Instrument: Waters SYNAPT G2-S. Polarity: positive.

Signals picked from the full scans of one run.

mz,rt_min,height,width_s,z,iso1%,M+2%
182.081,5.58,2.3e2,7,-,-,-
689.197,5.58,1.7e2,29,-,-,-
571.600,5.58,1.6e2,15,-,-,-
503.102,5.60,1.7e2,22,-,-,-
217.104,5.62,3.3e2,7,-,-,-
165.113,5.62,1.8e2,20,-,-,-
763.205,5.62,1.6e2,10,-,-,-
530.519,5.65,1.6e2,24,-,-,-
285.337,5.68,3.3e2,10,-,-,-
783.145,5.68,2.7e2,12,-,-,-
348.325,5.68,1.7e2,5,-,-,-
299.108,5.70,3.1e2,30,-,-,-
187.143,5.70,2.4e2,9,-,-,-
706.135,5.70,2.4e2,13,-,-,-
418.241,5.70,2.1e2,10,-,-,-
247.166,5.70,2.0e2,8,-,-,-
500.478,5.70,1.8e2,36,-,-,-
613.186,5.70,1.7e2,14,-,-,-
688.201,5.71,4.5e2,6,-,-,-
212.236,5.73,4.7e2,47,-,-,-
415.034,5.73,2.6e2,10,-,-,-
144.928,5.73,2.4e2,12,-,-,-
341.020,5.73,1.8e2,9,-,-,-
305.156,5.73,1.6e2,7,-,-,-
611.188,5.75,4.7e2,12,-,-,-
688.193,5.75,3.7e2,18,-,-,-
516.533,5.75,2.8e2,14,-,-,-
537.164,5.75,2.0e2,3,-,-,-
781.137,5.76,2.6e2,9,-,-,-
230.250,5.76,2.3e2,8,-,-,-
389.396,5.78,2.9e2,24,-,-,-
124.086,5.80,4.9e2,27,-,-,-
528.514,5.80,2.2e2,10,-,-,-
612.171,5.80,2.2e2,9,-,-,-
542.560,5.80,1.8e2,15,-,-,-
800.254,5.82,2.8e2,18,-,-,-
706.125,5.82,2.2e2,18,-,-,-
801.242,5.83,4.8e2,28,-,-,-
262.981,5.83,3.1e2,14,-,-,-
801.231,5.85,2.3e2,17,-,-,-
